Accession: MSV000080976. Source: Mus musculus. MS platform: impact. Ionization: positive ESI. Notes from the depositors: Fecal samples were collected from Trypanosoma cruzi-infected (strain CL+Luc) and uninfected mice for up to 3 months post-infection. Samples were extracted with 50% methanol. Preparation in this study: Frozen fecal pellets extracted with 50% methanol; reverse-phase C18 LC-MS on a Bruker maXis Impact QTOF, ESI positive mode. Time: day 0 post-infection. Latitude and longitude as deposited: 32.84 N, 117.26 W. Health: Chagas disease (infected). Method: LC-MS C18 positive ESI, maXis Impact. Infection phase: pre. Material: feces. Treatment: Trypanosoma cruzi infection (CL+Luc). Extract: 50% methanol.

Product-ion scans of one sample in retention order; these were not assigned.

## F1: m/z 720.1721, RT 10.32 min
n m/e Abund
1 717.150 100.0
2 716.817 87.4
3 717.484 76.4
4 117.096 61.7
5 175.137 46.8
6 157.127 38.7
7 447.294 37.7
8 133.092 34.2
9 717.818 29.4
10 716.479 29.3
11 115.079 28.6
12 233.180 27.9
13 505.336 26.8
14 87.049 26.6

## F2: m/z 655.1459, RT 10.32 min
n m/e Abund
1 447.294 100.0
2 505.335 83.4
3 621.422 79.6
4 117.095 72.0
5 652.441 67.4
6 652.190 66.4
7 651.431 59.0
8 389.254 58.1
9 563.377 57.3
10 477.306 56.9
11 409.271 55.9
12 419.264 52.4
13 453.295 52.2
14 175.137 50.4

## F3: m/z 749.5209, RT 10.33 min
n m/e Abund
1 117.096 100.0
2 746.165 99.1
3 505.329 75.2
4 175.137 69.8
5 745.829 65.1
6 447.293 64.7
7 737.499 61.0
8 563.374 60.1
9 621.412 57.4
10 679.459 50.7
11 389.249 42.8
12 746.505 41.7
13 747.499 40.0
14 115.080 36.1

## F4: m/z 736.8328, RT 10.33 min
n m/e Abund
1 736.833 100.0
2 117.096 8.9
3 505.338 8.7
4 447.295 8.5
5 621.420 7.6
6 563.377 7.3
7 679.461 6.8
8 389.252 6.4
9 454.287 6.3
10 175.138 6.2
11 409.271 5.7
12 570.370 5.5
13 99.086 5.2
14 425.266 5.0

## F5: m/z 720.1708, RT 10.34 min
n m/e Abund
1 117.096 100.0
2 175.138 87.3
3 717.149 81.2
4 716.816 68.9
5 717.488 58.6
6 157.127 51.2
7 563.376 50.7
8 447.296 49.5
9 99.086 49.0
10 679.464 47.8
11 490.313 44.2
12 115.081 43.3
13 233.178 43.1
14 716.475 40.0

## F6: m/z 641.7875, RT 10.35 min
n m/e Abund
1 638.673 100.0
2 505.336 81.0
3 447.297 79.0
4 638.421 73.5
5 389.255 63.2
6 117.096 62.7
7 491.320 60.4
8 433.280 59.5
9 638.925 57.6
10 563.378 52.8
11 621.418 49.3
12 639.174 48.5
13 375.240 47.5
14 431.282 40.6

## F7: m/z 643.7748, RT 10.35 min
n m/e Abund
1 643.774 100.0
2 641.436 8.1
3 641.189 7.8
4 505.338 6.4
5 447.296 6.3
6 389.254 6.1
7 621.422 5.4
8 563.380 5.3
9 117.096 5.0
10 640.933 4.9
11 402.264 4.9
12 491.325 4.7
13 433.280 4.5
14 431.285 4.5

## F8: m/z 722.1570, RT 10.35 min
n m/e Abund
1 722.157 100.0
2 447.296 7.5
3 389.253 7.5
4 519.338 6.5
5 505.340 6.4
6 117.096 6.3
7 679.466 5.8
8 175.137 5.7
9 563.378 5.5
10 99.085 5.4
11 432.274 5.1
12 621.423 4.9
13 133.090 4.8
14 490.313 4.7

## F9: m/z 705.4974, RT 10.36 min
n m/e Abund
1 702.475 100.0
2 702.138 68.9
3 702.810 52.9
4 175.137 52.0
5 117.096 41.0
6 505.332 36.6
7 447.295 34.3
8 621.419 30.7
9 157.126 29.8
10 389.253 26.6
11 679.459 26.6
12 115.080 22.9
13 563.374 22.8
14 419.263 21.8

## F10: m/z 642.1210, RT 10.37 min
n m/e Abund
1 505.336 100.0
2 447.295 96.8
3 389.253 90.1
4 563.376 83.7
5 607.402 69.3
6 549.364 63.6
7 433.279 60.9
8 117.095 56.8
9 491.322 54.8
10 375.236 53.4
11 621.417 51.8
12 431.284 49.4
13 460.307 49.0
14 175.136 48.4

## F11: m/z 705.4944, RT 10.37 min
n m/e Abund
1 702.474 100.0
2 117.095 98.8
3 175.137 85.8
4 702.139 74.3
5 447.294 63.8
6 389.255 55.2
7 505.335 52.9
8 679.460 50.7
9 157.127 49.8
10 563.374 49.6
11 702.807 49.4
12 621.419 46.2
13 115.079 39.1
14 681.440 37.6

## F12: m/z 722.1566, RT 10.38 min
n m/e Abund
1 722.158 100.0
2 389.254 7.7
3 447.294 7.4
4 461.296 7.3
5 679.463 7.1
6 117.096 7.1
7 505.337 6.8
8 519.336 6.7
9 563.377 6.5
10 432.273 6.2
11 490.314 6.0
12 621.419 5.8
13 175.138 5.7
14 403.254 5.5

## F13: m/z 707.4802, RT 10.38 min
n m/e Abund
1 707.481 100.0
2 117.096 9.3
3 175.137 7.8
4 447.295 7.6
5 505.335 7.2
6 389.252 6.8
7 621.419 6.3
8 679.460 6.0
9 468.302 5.9
10 497.325 5.7
11 439.282 5.5
12 563.379 5.3
13 526.347 5.1
14 410.259 5.1

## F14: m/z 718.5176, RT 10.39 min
n m/e Abund
1 716.479 100.0
2 716.144 87.5
3 716.811 79.2
4 117.095 56.6
5 447.294 47.4
6 621.419 41.2
7 389.253 41.0
8 175.137 38.3
9 505.337 38.3
10 679.461 38.1
11 563.378 36.2
12 667.427 33.5
13 233.179 31.8
14 409.270 30.6

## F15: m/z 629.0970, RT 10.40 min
n m/e Abund
1 629.097 100.0
2 447.294 11.7
3 505.335 8.5
4 409.271 7.9
5 621.420 7.7
6 389.254 7.5
7 563.378 7.4
8 438.291 7.0
9 117.096 6.7
10 467.312 5.9
11 627.412 4.7
12 496.333 4.6
13 380.248 4.4
14 175.137 3.9

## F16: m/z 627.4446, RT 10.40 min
n m/e Abund
1 447.294 100.0
2 505.336 84.6
3 389.253 78.3
4 563.378 74.1
5 621.418 73.7
6 409.270 59.8
7 438.290 50.6
8 467.312 42.7
9 624.427 42.5
10 380.247 37.9
11 117.096 37.7
12 175.138 35.3
13 496.334 34.3
14 624.090 33.9

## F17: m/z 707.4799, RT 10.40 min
n m/e Abund
1 707.480 100.0
2 447.293 10.7
3 505.335 9.8
4 117.095 7.4
5 389.252 7.4
6 439.282 7.4
7 563.377 7.3
8 679.461 7.1
9 175.136 6.2
10 621.417 6.1
11 468.301 6.1
12 467.309 5.8
13 410.261 5.7
14 526.343 5.7

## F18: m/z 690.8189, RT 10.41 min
n m/e Abund
1 688.716 100.0
2 688.468 94.8
3 687.799 90.7
4 688.968 85.7
5 117.095 63.1
6 447.295 57.4
7 687.465 57.1
8 689.219 54.2
9 505.335 50.8
10 175.137 50.2
11 688.130 50.0
12 621.417 40.2
13 679.461 37.9
14 389.253 35.9

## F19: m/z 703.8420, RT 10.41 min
n m/e Abund
1 701.803 100.0
2 702.138 90.1
3 701.468 87.3
4 117.096 68.5
5 447.293 67.5
6 679.461 65.9
7 505.335 62.8
8 621.420 61.4
9 563.376 58.9
10 468.302 57.1
11 389.253 56.9
12 439.281 55.8
13 175.138 55.3
14 497.323 53.6

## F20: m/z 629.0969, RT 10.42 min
n m/e Abund
1 629.097 100.0
2 447.296 9.1
3 621.420 7.8
4 389.253 7.8
5 505.335 7.8
6 563.378 6.9
7 438.290 5.9
8 409.270 5.8
9 467.311 4.8
10 380.250 4.6
11 117.095 4.0
12 496.330 4.0
13 175.136 3.5
14 438.792 3.3

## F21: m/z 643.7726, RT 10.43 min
n m/e Abund
1 643.772 100.0
2 642.177 6.9
3 389.252 6.2
4 447.293 5.8
5 563.378 5.2
6 621.419 4.9
7 433.280 4.8
8 505.337 4.7
9 641.926 4.7
10 402.261 4.4
11 460.302 4.2
12 607.402 3.9
13 641.436 3.9
14 431.282 3.8

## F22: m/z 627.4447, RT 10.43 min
n m/e Abund
1 447.294 100.0
2 621.420 82.2
3 563.377 80.1
4 389.254 78.1
5 505.335 73.2
6 409.270 58.9
7 438.292 58.3
8 467.311 51.7
9 380.248 46.7
10 117.095 44.3
11 496.333 35.8
12 175.135 30.9
13 438.792 30.2
14 622.425 29.9

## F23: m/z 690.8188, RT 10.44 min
n m/e Abund
1 117.095 100.0
2 688.716 93.5
3 447.294 89.1
4 688.466 87.5
5 688.967 84.2
6 505.336 75.9
7 175.137 68.5
8 679.460 65.8
9 563.377 63.2
10 687.799 62.8
11 621.419 61.5
12 389.255 57.7
13 689.220 47.7
14 417.269 47.2

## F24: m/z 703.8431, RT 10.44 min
n m/e Abund
1 701.802 100.0
2 702.139 76.1
3 701.468 74.3
4 117.096 63.2
5 447.293 62.5
6 563.378 59.9
7 505.335 58.0
8 175.138 51.8
9 621.419 51.8
10 679.460 50.1
11 439.280 48.3
12 468.302 39.2
13 409.270 38.4
14 526.343 36.0

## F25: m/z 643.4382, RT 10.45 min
n m/e Abund
1 643.438 100.0
2 641.930 10.7
3 447.296 7.6
4 563.377 6.4
5 641.187 6.3
6 389.253 6.1
7 640.931 5.7
8 433.279 5.7
9 505.336 5.6
10 621.422 5.2
11 641.433 5.0
12 607.409 4.9
13 117.096 4.9
14 431.282 4.8

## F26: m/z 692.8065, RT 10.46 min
n m/e Abund
1 692.806 100.0
2 447.295 9.6
3 505.336 8.6
4 679.462 7.9
5 563.380 7.9
6 389.252 7.2
7 446.288 6.9
8 621.422 6.8
9 117.096 6.5
10 475.309 6.3
11 417.267 6.3
12 504.330 6.1
13 438.289 6.0
14 405.248 5.8

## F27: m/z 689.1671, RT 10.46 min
n m/e Abund
1 447.295 100.0
2 505.334 98.8
3 117.096 94.6
4 389.253 93.3
5 679.462 86.5
6 621.419 81.1
7 446.288 75.1
8 405.248 70.8
9 175.137 70.0
10 563.380 69.0
11 504.329 67.2
12 687.461 67.1
13 637.414 66.3
14 417.267 63.8

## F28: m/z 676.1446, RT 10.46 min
n m/e Abund
1 447.293 100.0
2 673.125 81.5
3 389.253 79.5
4 117.096 74.9
5 505.336 72.2
6 175.138 70.9
7 621.421 67.2
8 672.793 64.3
9 673.457 60.7
10 563.379 58.3
11 424.275 52.7
12 651.432 51.9
13 477.306 51.8
14 453.295 48.8

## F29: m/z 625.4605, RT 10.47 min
n m/e Abund
1 447.296 100.0
2 563.378 81.1
3 389.254 76.2
4 505.338 73.2
5 621.420 72.2
6 438.291 51.7
7 409.270 51.5
8 117.096 44.9
9 380.249 40.6
10 467.312 38.5
11 496.334 38.1
12 175.137 33.4
13 313.202 28.2
14 622.423 28.1

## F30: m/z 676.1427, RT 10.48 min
n m/e Abund
1 447.296 100.0
2 389.251 99.8
3 117.096 98.2
4 505.336 93.1
5 563.378 76.4
6 419.264 73.4
7 621.422 70.4
8 651.431 70.1
9 477.306 69.4
10 175.137 68.5
11 535.346 64.5
12 424.273 63.9
13 593.390 62.2
14 438.288 56.3

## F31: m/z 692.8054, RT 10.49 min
n m/e Abund
1 692.806 100.0
2 447.295 11.3
3 389.252 7.8
4 446.287 7.5
5 505.337 7.5
6 621.422 7.3
7 417.266 6.9
8 475.309 6.8
9 679.463 6.7
10 504.331 6.7
11 563.376 6.7
12 117.096 6.4
13 409.268 5.8
14 438.291 5.7

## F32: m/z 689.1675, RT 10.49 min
n m/e Abund
1 687.128 100.0
2 563.377 90.9
3 505.335 90.0
4 117.095 89.9
5 447.294 89.5
6 621.418 79.0
7 686.796 75.5
8 679.461 75.2
9 389.251 74.4
10 475.307 72.2
11 175.137 71.5
12 446.286 68.2
13 409.269 67.7
14 463.290 58.7

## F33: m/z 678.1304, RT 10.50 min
n m/e Abund
1 678.130 100.0
2 505.335 9.1
3 447.294 9.0
4 389.253 8.4
5 453.295 8.2
6 651.431 7.5
7 424.274 7.4
8 419.264 6.9
9 117.095 6.8
10 482.316 6.8
11 477.305 6.6
12 563.377 6.6
13 621.418 6.4
14 409.270 6.4

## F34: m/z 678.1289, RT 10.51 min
n m/e Abund
1 678.129 100.0
2 447.297 10.3
3 453.297 9.6
4 389.254 8.3
5 505.335 7.8
6 563.377 7.8
7 424.274 7.8
8 117.096 7.5
9 621.421 7.4
10 395.255 7.2
11 409.269 7.2
12 651.430 6.5
13 482.316 6.4
14 438.293 6.4

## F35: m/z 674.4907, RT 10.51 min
n m/e Abund
1 447.294 100.0
2 117.096 89.5
3 505.334 77.2
4 563.377 73.2
5 389.253 72.0
6 419.264 70.5
7 438.291 64.5
8 424.273 63.7
9 175.138 63.4
10 621.417 58.7
11 651.428 57.0
12 477.306 57.0
13 453.296 56.9
14 593.388 54.5

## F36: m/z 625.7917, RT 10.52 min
n m/e Abund
1 447.295 100.0
2 621.418 83.1
3 505.337 81.2
4 389.254 75.8
5 563.378 73.6
6 438.289 62.4
7 409.270 57.6
8 467.311 50.3
9 117.096 48.4
10 380.247 44.7
11 496.332 40.0
12 175.137 31.4
13 351.228 29.0
14 313.200 28.2

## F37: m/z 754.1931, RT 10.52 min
n m/e Abund
1 117.095 100.0
2 750.831 72.5
3 175.136 69.6
4 751.171 59.7
5 157.126 58.4
6 750.505 54.8
7 133.090 46.8
8 447.295 41.8
9 737.503 41.5
10 115.081 41.1
11 505.338 40.5
12 99.085 37.5
13 679.461 36.5
14 621.420 36.1

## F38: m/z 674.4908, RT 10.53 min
n m/e Abund
1 117.095 100.0
2 447.293 96.6
3 389.254 91.8
4 505.337 85.5
5 419.264 81.7
6 563.379 80.7
7 175.137 79.7
8 621.420 74.0
9 453.296 72.7
10 651.428 70.9
11 593.387 67.8
12 438.290 64.8
13 424.275 64.6
14 511.336 60.1

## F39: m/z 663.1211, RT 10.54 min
n m/e Abund
1 663.121 100.0
2 447.293 7.2
3 389.254 7.2
4 621.422 6.6
5 117.096 5.8
6 438.291 5.8
7 431.282 5.8
8 460.301 5.7
9 505.336 5.5
10 433.280 5.1
11 563.378 5.0
12 375.236 4.9
13 402.262 4.7
14 489.321 4.7

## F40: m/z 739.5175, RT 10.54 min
n m/e Abund
1 736.496 100.0
2 117.095 97.3
3 175.137 81.2
4 736.165 79.3
5 735.827 56.4
6 447.295 54.8
7 621.419 48.9
8 737.503 48.6
9 563.376 47.5
10 736.833 44.6
11 133.091 41.9
12 157.127 39.0
13 461.293 38.3
14 115.080 37.3

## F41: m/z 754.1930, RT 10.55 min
n m/e Abund
1 117.096 100.0
2 175.137 83.2
3 750.505 59.8
4 679.464 56.7
5 563.376 55.2
6 751.174 54.4
7 447.291 52.9
8 737.503 51.9
9 750.836 51.2
10 621.418 50.0
11 115.081 45.8
12 157.126 45.6
13 505.336 44.4
14 389.252 43.5

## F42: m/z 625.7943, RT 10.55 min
n m/e Abund
1 447.296 100.0
2 621.419 84.5
3 505.337 80.0
4 563.378 79.2
5 389.255 66.4
6 438.290 56.4
7 467.313 48.4
8 409.270 46.3
9 117.096 42.1
10 380.249 39.0
11 175.137 37.3
12 313.201 31.0
13 496.331 29.4
14 186.128 26.9

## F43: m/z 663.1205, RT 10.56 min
n m/e Abund
1 663.121 100.0
2 389.254 6.6
3 563.379 6.2
4 433.279 6.2
5 505.335 6.1
6 447.295 6.0
7 460.302 5.7
8 621.420 5.6
9 117.096 5.2
10 431.283 4.7
11 438.292 4.5
12 402.261 4.5
13 409.270 4.5
14 375.237 4.4

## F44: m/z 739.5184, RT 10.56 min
n m/e Abund
1 117.096 100.0
2 736.497 79.7
3 737.504 72.3
4 175.137 72.0
5 736.160 64.3
6 735.828 62.6
7 447.294 58.5
8 157.128 51.0
9 505.336 50.2
10 679.460 47.9
11 621.421 47.0
12 490.312 41.6
13 609.384 40.2
14 467.312 39.0

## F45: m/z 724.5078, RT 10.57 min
n m/e Abund
1 721.488 100.0
2 721.823 91.8
3 117.095 63.0
4 175.138 48.8
5 722.157 48.6
6 447.295 37.5
7 157.128 35.7
8 722.489 33.6
9 99.086 31.8
10 87.050 31.6
11 389.253 30.6
12 439.281 30.1
13 621.420 29.3
14 468.300 27.9

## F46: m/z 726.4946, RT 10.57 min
n m/e Abund
1 726.495 100.0
2 175.137 5.9
3 447.295 4.5
4 117.096 4.3
5 563.376 4.2
6 468.305 4.0
7 497.320 3.7
8 409.270 3.6
9 439.278 3.5
10 410.261 3.4
11 621.418 3.4
12 505.338 3.3
13 233.178 3.3
14 681.444 3.2

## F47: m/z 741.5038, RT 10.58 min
n m/e Abund
1 741.504 100.0
2 117.096 8.6
3 447.297 7.3
4 432.271 7.2
5 505.335 7.2
6 490.315 7.1
7 621.418 6.8
8 563.379 6.7
9 679.463 6.3
10 389.254 6.2
11 467.312 6.0
12 737.508 6.0
13 461.295 5.8
14 403.251 5.6

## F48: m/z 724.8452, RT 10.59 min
n m/e Abund
1 117.096 100.0
2 175.138 74.4
3 721.490 72.2
4 721.823 59.8
5 621.422 57.4
6 447.295 56.8
7 157.127 55.7
8 505.336 52.2
9 99.086 51.3
10 679.465 46.8
11 563.379 43.3
12 722.161 43.3
13 389.255 42.6
14 410.262 41.6

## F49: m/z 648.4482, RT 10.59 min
n m/e Abund
1 648.448 100.0
2 447.296 10.9
3 505.336 9.7
4 563.380 9.7
5 621.423 9.0
6 389.255 8.6
7 409.272 8.1
8 380.250 7.0
9 467.314 6.9
10 438.293 6.8
11 496.334 6.1
12 117.096 5.0
13 525.355 4.6
14 351.229 4.4

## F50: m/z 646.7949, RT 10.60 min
n m/e Abund
1 447.295 100.0
2 643.777 95.2
3 621.421 85.0
4 563.379 82.2
5 389.256 80.4
6 505.339 79.7
7 117.096 64.2
8 467.312 61.1
9 409.270 59.8
10 643.444 57.4
11 438.292 55.9
12 380.250 51.2
13 644.107 49.0
14 175.136 44.5

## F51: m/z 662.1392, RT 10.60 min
n m/e Abund
1 447.297 100.0
2 563.381 90.6
3 505.337 87.0
4 389.253 86.0
5 433.281 81.6
6 621.420 80.2
7 431.283 79.4
8 409.271 78.1
9 491.321 77.4
10 117.096 76.1
11 607.406 70.2
12 460.305 69.3
13 438.293 64.0
14 549.362 62.6

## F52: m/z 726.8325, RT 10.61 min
n m/e Abund
1 726.832 100.0
2 447.296 7.3
3 468.301 7.0
4 438.291 6.8
5 409.270 6.7
6 497.323 6.5
7 505.336 6.3
8 526.344 6.2
9 389.255 6.0
10 117.095 5.8
11 563.379 5.6
12 621.419 5.5
13 439.281 5.5
14 679.460 5.2

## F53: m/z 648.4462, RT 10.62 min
n m/e Abund
1 648.446 100.0
2 447.296 10.1
3 563.381 9.4
4 438.292 9.1
5 621.422 8.5
6 505.337 8.0
7 389.255 7.9
8 467.313 7.0
9 117.096 6.2
10 409.271 6.2
11 380.249 5.7
12 496.336 4.8
13 175.138 4.2
14 313.203 4.1

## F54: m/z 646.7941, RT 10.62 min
n m/e Abund
1 447.296 100.0
2 505.338 91.3
3 621.421 83.9
4 389.254 82.7
5 563.379 81.5
6 117.096 60.2
7 409.270 58.6
8 438.292 53.6
9 496.333 52.6
10 467.314 50.1
11 380.250 48.3
12 175.137 47.3
13 643.777 36.6
14 331.213 35.1

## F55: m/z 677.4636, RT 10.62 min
n m/e Abund
1 677.464 100.0
2 447.295 8.1
3 117.097 8.0
4 505.339 6.4
5 389.253 6.1
6 563.378 5.0
7 621.421 5.0
8 438.290 5.0
9 424.276 4.7
10 453.296 4.6
11 482.318 4.6
12 175.137 4.4
13 419.262 4.4
14 467.316 4.1

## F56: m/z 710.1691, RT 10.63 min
n m/e Abund
1 117.096 100.0
2 707.149 75.9
3 175.137 72.0
4 563.379 71.8
5 706.813 69.7
6 679.463 68.1
7 621.421 67.0
8 505.338 60.2
9 233.180 58.5
10 447.296 57.9
11 389.256 56.4
12 475.310 47.4
13 504.331 47.3
14 99.086 46.3

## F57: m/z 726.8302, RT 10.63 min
n m/e Abund
1 726.831 100.0
2 447.298 8.3
3 117.096 7.3
4 468.302 7.2
5 505.339 7.2
6 410.262 7.0
7 563.379 7.0
8 497.325 6.9
9 409.271 6.7
10 679.463 6.7
11 621.421 6.0
12 438.292 6.0
13 526.345 5.8
14 389.254 5.5

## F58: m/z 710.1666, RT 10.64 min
n m/e Abund
1 117.096 100.0
2 175.137 72.4
3 505.336 69.3
4 447.296 69.2
5 563.379 65.3
6 389.254 63.0
7 679.459 62.5
8 707.148 60.6
9 475.309 60.4
10 621.419 58.2
11 438.293 55.3
12 417.268 54.8
13 695.456 51.8
14 409.272 49.6

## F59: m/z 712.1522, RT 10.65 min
n m/e Abund
1 712.155 100.0
2 447.293 8.7
3 475.309 7.6
4 621.419 7.3
5 417.268 6.6
6 679.461 6.5
7 446.287 6.2
8 505.337 6.2
9 504.331 6.2
10 389.251 6.1
11 563.376 5.9
12 533.352 5.6
13 467.311 5.4
14 117.096 5.3

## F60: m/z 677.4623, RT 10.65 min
n m/e Abund
1 677.461 100.0
2 447.296 10.5
3 117.096 7.6
4 175.137 7.3
5 157.127 6.3
6 409.268 5.8
7 438.290 5.8
8 505.334 5.6
9 621.420 5.4
10 563.380 5.4
11 313.203 5.1
12 467.314 5.1
13 395.253 5.0
14 496.330 4.7

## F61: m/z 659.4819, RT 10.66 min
n m/e Abund
1 656.685 100.0
2 656.935 90.1
3 656.435 68.2
4 505.337 53.8
5 447.296 52.5
6 657.189 49.5
7 433.279 48.0
8 117.096 45.8
9 389.255 44.2
10 491.322 43.7
11 563.378 43.2
12 431.284 37.6
13 607.404 36.1
14 175.138 35.1

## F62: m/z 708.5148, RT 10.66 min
n m/e Abund
1 446.290 100.0
2 117.096 99.4
3 447.295 87.1
4 563.379 86.4
5 505.335 84.1
6 679.460 78.0
7 706.813 75.0
8 621.420 71.0
9 175.137 70.5
10 475.308 70.5
11 389.252 68.9
12 417.267 67.5
13 504.330 67.4
14 409.270 67.2

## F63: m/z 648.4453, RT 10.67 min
n m/e Abund
1 648.446 100.0
2 447.296 9.9
3 621.421 8.8
4 505.337 8.2
5 563.379 8.0
6 389.254 7.3
7 438.291 6.3
8 409.271 6.1
9 467.311 5.6
10 380.250 5.3
11 117.096 4.8
12 496.333 4.7
13 175.138 3.6
14 525.354 3.6

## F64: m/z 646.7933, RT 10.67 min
n m/e Abund
1 447.296 100.0
2 505.337 91.0
3 621.419 88.6
4 563.379 83.6
5 389.253 83.1
6 438.291 64.8
7 409.270 62.0
8 467.312 54.4
9 117.096 53.2
10 496.332 43.6
11 380.250 36.9
12 175.137 36.4
13 525.353 33.4
14 622.424 30.0

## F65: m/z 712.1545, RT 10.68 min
n m/e Abund
1 712.154 100.0
2 447.294 8.5
3 475.310 7.8
4 505.337 7.4
5 389.255 7.1
6 117.096 6.9
7 621.420 6.6
8 446.287 6.6
9 679.465 6.4
10 504.331 6.4
11 563.378 6.3
12 417.268 5.7
13 409.272 5.7
14 695.458 5.5

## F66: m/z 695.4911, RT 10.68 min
n m/e Abund
1 117.096 100.0
2 692.473 93.1
3 389.254 75.0
4 175.138 74.4
5 447.296 74.4
6 679.463 71.4
7 621.421 69.2
8 563.377 67.4
9 453.295 65.2
10 505.334 59.3
11 419.263 59.1
12 424.277 57.9
13 477.304 57.2
14 651.432 54.3

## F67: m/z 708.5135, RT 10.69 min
n m/e Abund
1 447.294 100.0
2 117.096 87.0
3 621.420 76.8
4 409.270 76.4
5 505.338 75.1
6 706.479 72.9
7 446.289 70.4
8 475.309 68.6
9 679.463 67.9
10 706.142 61.8
11 389.252 61.8
12 706.810 59.8
13 405.249 59.5
14 175.138 59.4

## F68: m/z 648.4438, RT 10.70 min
n m/e Abund
1 648.444 100.0
2 447.294 9.7
3 621.419 9.1
4 505.335 8.6
5 389.253 8.3
6 563.378 7.8
7 409.270 7.2
8 438.290 7.2
9 467.312 6.2
10 117.096 5.1
11 380.248 4.8
12 496.333 4.7
13 645.677 3.4
14 525.353 3.4

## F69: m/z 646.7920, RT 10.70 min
n m/e Abund
1 447.294 100.0
2 621.418 88.7
3 563.378 85.2
4 505.336 83.1
5 389.254 76.0
6 467.311 54.6
7 438.290 52.3
8 409.268 47.7
9 496.331 46.2
10 117.096 42.1
11 380.249 40.5
12 175.137 36.7
13 409.771 28.0
14 564.380 27.8

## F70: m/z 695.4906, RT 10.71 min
n m/e Abund
1 447.296 100.0
2 679.459 98.8
3 117.096 95.8
4 505.336 82.0
5 453.295 81.5
6 409.270 79.6
7 175.137 79.1
8 389.253 77.0
9 563.375 76.8
10 621.419 76.3
11 424.276 67.6
12 419.263 67.1
13 438.291 65.3
14 535.346 65.2

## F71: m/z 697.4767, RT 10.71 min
n m/e Abund
1 697.476 100.0
2 621.418 7.6
3 453.296 7.4
4 447.293 7.4
5 395.253 7.4
6 482.316 7.3
7 409.268 7.2
8 389.252 7.2
9 438.289 7.0
10 679.459 6.7
11 424.278 6.5
12 419.262 6.3
13 505.334 6.0
14 117.095 5.9

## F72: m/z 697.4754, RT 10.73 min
n m/e Abund
1 697.476 100.0
2 505.333 8.3
3 395.253 7.4
4 453.293 7.3
5 447.295 7.2
6 424.275 7.2
7 117.095 7.2
8 419.262 6.7
9 621.415 6.4
10 482.315 6.4
11 563.376 6.4
12 409.269 6.3
13 679.459 6.1
14 389.253 6.1

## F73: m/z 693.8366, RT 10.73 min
n m/e Abund
1 117.096 100.0
2 438.290 77.5
3 679.459 73.3
4 505.334 72.0
5 447.293 71.8
6 563.376 68.9
7 175.136 68.2
8 389.252 68.0
9 621.415 68.0
10 453.294 64.4
11 419.263 63.6
12 477.303 62.1
13 409.269 61.7
14 511.336 61.3

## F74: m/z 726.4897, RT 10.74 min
n m/e Abund
1 726.491 100.0
2 117.096 8.8
3 621.414 6.7
4 447.292 6.5
5 563.377 6.3
6 679.458 6.0
7 505.334 6.0
8 439.281 5.8
9 389.250 5.8
10 497.324 5.2
11 381.238 5.2
12 410.259 5.1
13 468.302 5.0
14 724.988 4.9

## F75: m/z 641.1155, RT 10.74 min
n m/e Abund
1 447.293 100.0
2 505.334 88.1
3 563.376 84.3
4 389.252 79.3
5 621.416 69.7
6 117.095 65.1
7 175.136 53.8
8 380.249 46.2
9 409.270 45.3
10 438.290 43.1
11 467.309 39.1
12 496.331 31.8
13 233.177 28.4
14 99.085 26.1

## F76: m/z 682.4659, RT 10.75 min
n m/e Abund
1 682.466 100.0
2 679.459 8.8
3 117.095 7.5
4 447.295 6.8
5 409.269 6.6
6 489.324 6.4
7 563.379 6.4
8 438.288 6.3
9 505.336 5.7
10 665.445 5.6
11 680.465 5.5
12 621.420 5.4
13 491.319 5.3
14 460.304 4.9

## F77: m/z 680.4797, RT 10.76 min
n m/e Abund
1 677.454 100.0
2 677.959 69.0
3 677.710 68.8
4 678.452 58.6
5 678.701 56.5
6 677.795 49.6
7 447.293 46.2
8 678.211 41.6
9 505.334 40.5
10 175.136 40.2
11 563.376 38.5
12 117.096 38.3
13 460.304 37.5
14 431.282 37.3

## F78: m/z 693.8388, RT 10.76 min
n m/e Abund
1 389.254 100.0
2 117.096 99.4
3 505.335 98.7
4 679.461 93.3
5 447.293 90.3
6 453.295 88.3
7 621.420 88.0
8 563.376 82.3
9 438.290 81.1
10 511.339 80.4
11 175.136 80.1
12 477.304 79.9
13 419.262 79.1
14 651.429 78.2

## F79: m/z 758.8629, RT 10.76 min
n m/e Abund
1 175.136 100.0
2 117.096 94.1
3 755.507 91.4
4 755.842 68.8
5 447.293 57.6
6 756.176 56.0
7 679.460 53.8
8 157.127 53.6
9 755.174 53.5
10 756.502 50.6
11 115.080 46.9
12 737.500 46.7
13 505.335 44.6
14 461.291 43.6

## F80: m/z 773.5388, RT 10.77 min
n m/e Abund
1 117.095 100.0
2 175.138 95.6
3 157.127 63.8
4 770.181 58.0
5 99.086 56.2
6 621.418 54.4
7 563.378 54.2
8 447.295 50.8
9 679.465 49.0
10 233.178 48.4
11 769.847 47.8
12 737.500 42.8
13 770.519 41.1
14 389.255 40.0

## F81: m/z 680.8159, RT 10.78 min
n m/e Abund
1 677.712 100.0
2 447.295 88.6
3 677.961 79.4
4 117.095 76.0
5 433.279 74.1
6 563.377 69.7
7 389.253 67.6
8 607.403 63.2
9 505.334 62.9
10 491.319 62.8
11 621.420 62.0
12 409.271 61.3
13 175.137 60.4
14 677.458 59.9

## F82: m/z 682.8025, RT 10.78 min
n m/e Abund
1 682.802 100.0
2 447.294 9.9
3 431.282 8.3
4 679.462 8.1
5 438.290 7.6
6 460.302 7.5
7 621.421 7.4
8 433.280 7.4
9 117.096 7.2
10 563.378 7.2
11 375.237 7.1
12 402.263 7.1
13 389.252 6.7
14 489.322 6.6

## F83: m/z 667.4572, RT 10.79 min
n m/e Abund
1 667.457 100.0
2 447.294 12.2
3 621.420 10.9
4 389.254 9.7
5 409.270 9.5
6 505.335 8.7
7 648.446 8.7
8 117.096 7.8
9 438.289 7.7
10 496.332 7.5
11 648.110 7.5
12 380.247 7.1
13 563.376 6.9
14 467.310 6.7

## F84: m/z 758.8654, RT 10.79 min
n m/e Abund
1 117.096 100.0
2 175.137 99.7
3 755.845 76.1
4 233.178 68.2
5 505.339 68.0
6 447.296 64.6
7 490.315 63.8
8 755.512 63.5
9 737.503 58.5
10 461.295 57.0
11 389.254 55.2
12 679.462 54.9
13 755.173 50.2
14 380.248 48.7

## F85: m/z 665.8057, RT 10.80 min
n m/e Abund
1 663.120 100.0
2 662.784 96.5
3 663.456 74.1
4 447.293 51.5
5 505.336 48.2
6 621.419 46.1
7 389.253 41.8
8 563.377 40.0
9 438.292 37.9
10 663.790 37.2
11 467.312 36.7
12 117.096 35.7
13 409.271 29.4
14 380.249 24.8

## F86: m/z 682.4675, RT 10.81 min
n m/e Abund
1 682.468 100.0
2 447.295 6.9
3 679.463 5.9
4 117.096 5.3
5 505.336 5.3
6 489.323 5.1
7 431.282 5.0
8 621.421 4.9
9 433.280 4.9
10 460.304 4.5
11 665.445 4.5
12 389.253 4.4
13 409.271 4.3
14 438.290 4.3

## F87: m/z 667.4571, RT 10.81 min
n m/e Abund
1 667.458 100.0
2 447.295 12.0
3 389.253 9.7
4 563.379 9.4
5 621.421 9.3
6 505.337 9.1
7 438.292 8.8
8 467.311 8.7
9 409.269 7.8
10 380.249 7.1
11 117.096 6.7
12 496.334 6.3
13 175.138 5.2
14 525.354 4.8

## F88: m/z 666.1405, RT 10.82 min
n m/e Abund
1 663.122 100.0
2 447.295 98.3
3 621.420 97.1
4 563.377 90.5
5 505.336 86.8
6 389.253 74.0
7 438.291 69.6
8 409.269 62.9
9 117.096 60.1
10 496.332 53.8
11 467.313 52.2
12 662.784 50.5
13 175.137 49.1
14 663.457 45.0

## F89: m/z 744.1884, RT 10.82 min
n m/e Abund
1 117.095 100.0
2 175.137 77.6
3 740.832 64.0
4 447.295 54.6
5 233.178 49.3
6 157.127 49.2
7 563.380 49.1
8 505.336 48.3
9 741.167 47.3
10 740.501 45.7
11 99.086 43.7
12 621.420 43.4
13 409.271 42.0
14 737.505 40.8

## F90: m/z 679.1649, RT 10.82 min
n m/e Abund
1 447.295 100.0
2 505.337 89.5
3 431.283 84.5
4 489.324 84.4
5 665.445 82.2
6 389.254 79.8
7 402.263 79.4
8 433.280 78.9
9 117.096 78.3
10 467.311 74.7
11 563.378 74.0
12 621.421 72.0
13 491.321 70.9
14 409.269 68.7

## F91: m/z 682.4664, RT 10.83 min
n m/e Abund
1 682.467 100.0
2 447.296 6.3
3 431.282 6.1
4 505.335 5.8
5 679.459 5.4
6 117.096 5.2
7 460.302 5.2
8 665.444 5.0
9 491.320 4.6
10 433.279 4.6
11 489.322 4.6
12 438.289 4.5
13 563.376 4.5
14 621.418 4.4
